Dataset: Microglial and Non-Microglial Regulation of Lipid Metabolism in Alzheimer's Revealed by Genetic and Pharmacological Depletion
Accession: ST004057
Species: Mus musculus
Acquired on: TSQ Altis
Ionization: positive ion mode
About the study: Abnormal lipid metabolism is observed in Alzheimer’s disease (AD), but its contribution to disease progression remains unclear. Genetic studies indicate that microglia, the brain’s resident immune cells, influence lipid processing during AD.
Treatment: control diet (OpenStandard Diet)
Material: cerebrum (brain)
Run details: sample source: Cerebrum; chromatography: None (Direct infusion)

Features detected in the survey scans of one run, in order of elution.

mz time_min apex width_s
906.8 5.97 2.6e5 16
698.9 5.97 2.6e5 6
962.4 5.97 2.5e5 10
976.5 5.97 2.5e5 83
741.6 5.99 3.1e6 97
878.9 5.99 2.9e5 7
910.8 5.99 2.7e5 3
780.1 6.00 7.8e5 6
726.7 6.00 4.4e5 8
845.4 6.00 3.1e5 10
850.9 6.00 3.1e5 6
720.0 6.00 2.9e5 26
653.2 6.00 2.7e5 10
952.2 6.00 2.7e5 22
691.7 6.01 3.8e5 10
899.1 6.01 3.3e5 15
954.6 6.01 2.9e5 47
868.0 6.01 2.8e5 14
931.1 6.01 2.7e5 13
856.6 6.03 5.6e5 12
827.1 6.03 3.7e5 18
751.9 6.03 3.5e5 5
703.4 6.03 2.9e5 26
617.6 6.04 5.3e5 5
877.9 6.04 3.1e5 20
873.9 6.05 3.0e5 35
903.8 6.05 2.7e5 24
650.5 6.07 3.8e5 3
974.6 6.07 3.5e5 16
645.5 6.07 3.5e5 41
884.8 6.07 3.4e5 20
745.6 6.07 3.2e5 27
956.7 6.07 2.7e5 11
944.6 6.07 2.6e5 17
773.7 6.08 4.6e5 6
730.7 6.08 4.5e5 34
687.7 6.08 3.8e5 22
898.2 6.08 3.1e5 21
893.3 6.08 3.0e5 9
884.1 6.08 2.7e5 9
958.0 6.08 2.7e5 16
787.6 6.09 1.5e6 5
882.5 6.09 4.3e5 6
697.6 6.09 3.1e5 10
688.5 6.09 2.9e5 9
634.1 6.09 2.7e5 14
727.2 6.09 2.6e5 6
860.6 6.11 5.3e5 11
615.6 6.11 3.7e5 7
667.0 6.11 2.9e5 10
894.4 6.11 2.8e5 18
661.8 6.11 2.8e5 21
897.6 6.12 5.2e5 43
716.7 6.12 3.4e5 12
891.4 6.12 2.9e5 20
851.4 6.12 2.7e5 10
686.3 6.13 7.2e5 4
918.9 6.13 2.6e5 67
627.5 6.15 3.7e5 19
903.1 6.15 3.3e5 10
953.8 6.15 3.0e5 37
998.9 6.15 2.9e5 22
609.5 6.15 2.8e5 8
626.9 6.15 2.7e5 17
628.6 6.15 2.7e5 20
869.1 6.15 2.6e5 12
746.8 6.16 5.8e5 15
903.7 6.16 4.9e5 22
730.3 6.16 4.5e5 21
867.0 6.16 3.2e5 19
896.2 6.16 2.9e5 7
685.0 6.16 2.9e5 14
995.2 6.16 2.7e5 30
698.3 6.17 5.9e5 6
829.7 6.17 5.5e5 2
948.0 6.17 3.6e5 6
884.5 6.17 3.5e5 25
704.2 6.17 3.5e5 34
959.2 6.17 2.8e5 47
625.1 6.17 2.8e5 26
629.2 6.19 3.5e5 19
858.8 6.19 3.3e5 19
857.1 6.19 3.3e5 10
611.2 6.19 2.9e5 27
994.7 6.19 2.8e5 16
907.6 6.19 2.8e5 19
604.4 6.19 2.8e5 17
906.4 6.19 2.8e5 10
642.4 6.19 2.7e5 13
838.6 6.20 1.2e6 52
621.1 6.20 5.0e5 21
620.5 6.20 4.4e5 6
940.6 6.20 4.1e5 20
856.4 6.20 3.4e5 15
731.9 6.20 3.1e5 6
707.8 6.20 3.1e5 11
955.3 6.20 3.0e5 31
714.5 6.20 2.9e5 38
931.9 6.20 2.6e5 33
960.7 6.20 2.6e5 21
938.9 6.20 2.6e5 19
954.3 6.20 2.5e5 4
832.6 6.21 9.4e5 356
698.5 6.21 5.3e5 42
910.4 6.21 3.6e5 14
911.0 6.21 3.2e5 11
721.3 6.21 3.0e5 10
935.1 6.21 2.9e5 23
875.2 6.21 2.9e5 16
981.4 6.21 2.7e5 47
949.5 6.21 2.6e5 43
753.3 6.23 7.1e5 6
921.1 6.23 4.0e5 9
632.1 6.23 3.2e5 10
888.2 6.23 2.8e5 6
945.8 6.23 2.8e5 6
994.2 6.23 2.7e5 16
907.0 6.23 2.6e5 10
983.8 6.23 2.5e5 22
844.7 6.24 5.2e5 49
669.2 6.24 4.1e5 24
826.0 6.24 3.5e5 3
908.2 6.24 2.9e5 33
991.1 6.25 3.1e5 5
691.6 6.25 3.0e5 18
676.2 6.25 2.9e5 24
715.5 6.25 2.8e5 36
610.0 6.25 2.7e5 9
641.1 6.25 2.7e5 9
961.0 6.25 2.5e5 12
753.7 6.27 1.1e6 55
879.5 6.27 5.5e5 7
733.7 6.27 3.5e5 12
993.7 6.27 3.1e5 22
889.6 6.27 3.1e5 44
917.7 6.27 3.0e5 39
716.1 6.27 3.0e5 24
992.5 6.27 3.0e5 33
860.9 6.27 2.6e5 8
805.3 6.28 5.4e5 8
864.7 6.28 4.5e5 14
631.2 6.28 3.6e5 4
654.1 6.28 3.0e5 6
674.8 6.28 2.9e5 12
855.2 6.28 2.8e5 8
851.1 6.28 2.8e5 7
906.7 6.28 2.6e5 5
924.7 6.28 2.6e5 11
827.5 6.29 5.5e5 26
978.6 6.29 3.3e5 10
920.5 6.29 3.1e5 42
911.6 6.29 2.9e5 26
615.1 6.29 2.8e5 22
858.1 6.29 2.7e5 17
802.6 6.31 1.5e6 90
655.0 6.31 2.8e5 11
657.3 6.31 2.8e5 30
869.4 6.31 2.6e5 7
678.0 6.31 2.6e5 12
710.9 6.32 5.4e5 11
676.7 6.32 3.7e5 34
637.7 6.32 3.5e5 8
732.3 6.32 3.1e5 7
886.1 6.32 3.1e5 6
677.0 6.32 2.9e5 42
900.1 6.32 2.9e5 10
717.5 6.32 2.5e5 9
844.2 6.33 3.3e5 6
659.5 6.33 3.1e5 27
631.6 6.35 4.5e5 37
946.1 6.35 3.0e5 8
958.2 6.35 2.6e5 21
909.6 6.35 2.5e5 4
708.9 6.36 3.6e5 12
916.3 6.36 2.9e5 55
729.3 6.36 2.6e5 14
746.7 6.37 5.8e5 11
751.8 6.37 4.3e5 12
873.4 6.37 3.0e5 28
836.3 6.37 3.0e5 4
643.4 6.37 3.0e5 23
965.9 6.37 2.9e5 34
971.5 6.39 2.7e5 31
902.8 6.40 4.2e5 14
720.6 6.40 3.9e5 18
672.8 6.40 3.7e5 28
624.7 6.40 3.4e5 7
666.8 6.40 2.9e5 26
948.4 6.40 2.7e5 49
946.7 6.40 2.7e5 40
685.3 6.40 2.7e5 42
642.9 6.40 2.6e5 8
922.1 6.40 2.5e5 9
964.7 6.41 2.7e5 40
647.9 6.41 2.6e5 10
668.4 6.43 5.6e5 9
718.5 6.43 3.6e5 55
745.6 6.43 3.4e5 32
645.3 6.43 3.3e5 18
763.2 6.43 2.9e5 4
913.3 6.43 2.8e5 5
882.8 6.43 2.6e5 37
720.2 6.43 2.6e5 29
625.4 6.44 8.9e5 6
624.4 6.44 6.3e5 4
710.5 6.44 5.4e5 44
852.6 6.44 3.6e5 18
717.0 6.44 3.5e5 34
927.5 6.44 2.9e5 52
877.6 6.44 2.8e5 21
706.8 6.44 2.7e5 12
700.0 6.44 2.6e5 6
673.2 6.45 6.9e5 11
674.3 6.45 5.7e5 53
751.0 6.45 3.9e5 10
983.9 6.45 2.9e5 22
712.6 6.45 2.8e5 14
957.1 6.45 2.6e5 22
619.5 6.45 2.6e5 3
653.7 6.47 4.1e5 16
667.2 6.47 2.7e5 5
724.9 6.48 4.4e5 10
639.6 6.48 2.9e5 16
918.2 6.48 2.5e5 25
748.0 6.49 4.7e5 5
633.8 6.49 3.8e5 22
914.3 6.49 3.1e5 10
677.6 6.49 2.8e5 17
948.8 6.49 2.7e5 14
688.9 6.49 2.7e5 17
631.6 6.51 4.4e5 32
969.6 6.51 4.1e5 12
699.5 6.51 4.0e5 10
710.8 6.51 3.7e5 6
971.1 6.51 3.6e5 26
895.5 6.51 3.3e5 17
611.8 6.51 2.8e5 8
641.0 6.51 2.8e5 21
984.8 6.51 2.7e5 18
885.1 6.51 2.6e5 32
950.6 6.51 2.6e5 18
973.5 6.51 2.6e5 44
993.4 6.51 2.6e5 25
893.8 6.51 2.5e5 39
733.9 6.52 5.4e5 6
880.6 6.52 4.6e5 20
901.7 6.52 3.1e5 28
945.5 6.52 2.9e5 27
926.6 6.52 2.8e5 26
928.3 6.52 2.8e5 22
877.2 6.52 2.6e5 12
648.9 6.52 2.6e5 26
845.6 6.53 5.1e5 34
655.5 6.53 3.7e5 27
922.3 6.53 3.4e5 59
727.5 6.53 3.2e5 51
906.1 6.53 2.9e5 14
995.7 6.53 2.7e5 35
990.4 6.53 2.6e5 37
931.4 6.53 2.5e5 18
696.5 6.55 1.1e6 6
827.6 6.55 3.8e5 18
892.5 6.55 3.3e5 65
651.1 6.55 3.3e5 10
897.2 6.55 3.0e5 9
939.0 6.55 2.9e5 17
873.1 6.55 2.8e5 10
944.4 6.55 2.7e5 22
856.6 6.56 4.9e5 44
622.5 6.56 4.5e5 14
631.3 6.56 4.0e5 18
828.3 6.56 3.5e5 14
891.6 6.56 3.0e5 42
712.2 6.56 3.0e5 14
912.0 6.56 3.0e5 52
896.3 6.56 2.9e5 26
731.6 6.57 3.9e5 30
921.8 6.57 3.5e5 6
866.6 6.57 3.4e5 20
909.9 6.57 2.9e5 16
670.0 6.57 2.8e5 22
911.3 6.57 2.7e5 18
941.6 6.57 2.6e5 37
869.0 6.57 2.6e5 17
706.5 6.57 2.5e5 34
843.6 6.59 4.1e5 28
988.4 6.59 3.8e5 14
872.6 6.59 3.2e5 35
884.6 6.59 3.2e5 39
830.3 6.59 3.1e5 5
646.5 6.59 3.0e5 19
691.1 6.59 3.0e5 27
625.3 6.59 2.8e5 14
967.4 6.59 2.7e5 22
974.7 6.59 2.6e5 31
949.7 6.59 2.6e5 9
950.8 6.59 2.6e5 7
675.4 6.60 4.7e5 30
653.4 6.60 4.4e5 41
686.6 6.60 2.7e5 29
723.6 6.61 9.5e5 38
615.2 6.61 6.1e5 9
614.5 6.61 5.4e5 5
944.7 6.61 4.1e5 10
888.6 6.61 3.6e5 43
733.2 6.61 2.9e5 12
859.4 6.61 2.8e5 10
721.1 6.61 2.8e5 21
934.8 6.61 2.7e5 18
870.5 6.63 5.5e5 13
702.9 6.63 4.0e5 4
645.2 6.63 3.1e5 8
856.2 6.63 3.0e5 13
933.1 6.63 2.8e5 34
688.5 6.63 2.6e5 20
890.6 6.63 2.6e5 24
773.6 6.64 7.8e5 12
632.6 6.64 6.0e5 14
803.3 6.64 5.3e5 12
632.1 6.64 3.7e5 10
827.2 6.64 3.7e5 6
861.7 6.64 3.1e5 31
887.5 6.64 3.1e5 36
882.8 6.64 3.0e5 19
930.0 6.64 2.9e5 45
956.5 6.64 2.8e5 6
922.7 6.64 2.8e5 19
935.6 6.64 2.7e5 23
722.2 6.65 4.9e5 9
701.7 6.65 3.8e5 10
952.7 6.65 3.6e5 11
702.5 6.65 3.3e5 11
745.1 6.65 3.0e5 26
635.3 6.67 3.4e5 22
923.0 6.67 3.0e5 24
601.5 6.67 2.8e5 28
635.9 6.67 2.8e5 26
898.3 6.67 2.7e5 16
890.1 6.67 2.6e5 17
777.6 6.68 8.1e5 57
712.6 6.68 4.3e5 22
899.2 6.68 3.3e5 14
873.6 6.68 2.6e5 24
715.6 6.68 2.6e5 23
942.9 6.68 2.5e5 13
713.1 6.69 3.7e5 11
620.2 6.69 3.2e5 50
916.8 6.69 3.2e5 36
982.1 6.69 2.8e5 10
938.5 6.69 2.8e5 33
912.3 6.69 2.6e5 13
828.6 6.71 7.0e5 19
704.4 6.71 3.5e5 12
744.4 6.71 2.9e5 29
960.4 6.71 2.7e5 28
717.8 6.71 2.7e5 20
807.7 6.72 1.0e6 351
752.9 6.72 4.9e5 11
603.3 6.72 4.8e5 14
850.6 6.72 4.6e5 54
924.8 6.72 3.8e5 2
751.9 6.72 3.4e5 11
886.5 6.72 3.2e5 19
976.7 6.72 2.8e5 17
941.9 6.72 2.7e5 10
659.2 6.72 2.6e5 18
884.1 6.72 2.6e5 28
682.5 6.73 1.9e6 95
913.8 6.73 5.6e5 41
749.1 6.73 5.2e5 50
897.3 6.73 3.6e5 13
872.7 6.73 2.5e5 17
765.6 6.75 1.6e6 16
914.0 6.75 4.6e5 6
748.2 6.75 4.5e5 10
705.2 6.75 3.1e5 9
701.0 6.75 2.8e5 8
630.6 6.75 2.6e5 63
764.6 6.76 1.1e6 99
845.2 6.76 3.3e5 9
708.9 6.76 3.2e5 6
929.5 6.76 2.9e5 12
633.4 6.76 2.6e5 40
646.8 6.76 2.5e5 25
978.9 6.76 2.5e5 22
770.6 6.77 1.2e6 99
771.6 6.77 9.8e5 22
637.6 6.77 2.9e5 6
746.1 6.79 5.5e5 7
677.3 6.79 3.4e5 13
825.7 6.79 3.1e5 7
859.6 6.79 2.8e5 5
886.0 6.79 2.8e5 7
965.5 6.80 3.2e5 42
645.6 6.80 3.1e5 15
621.3 6.80 3.0e5 16
927.0 6.80 2.5e5 9
710.8 6.81 4.9e5 11
828.1 6.81 3.4e5 6
919.4 6.81 3.4e5 7
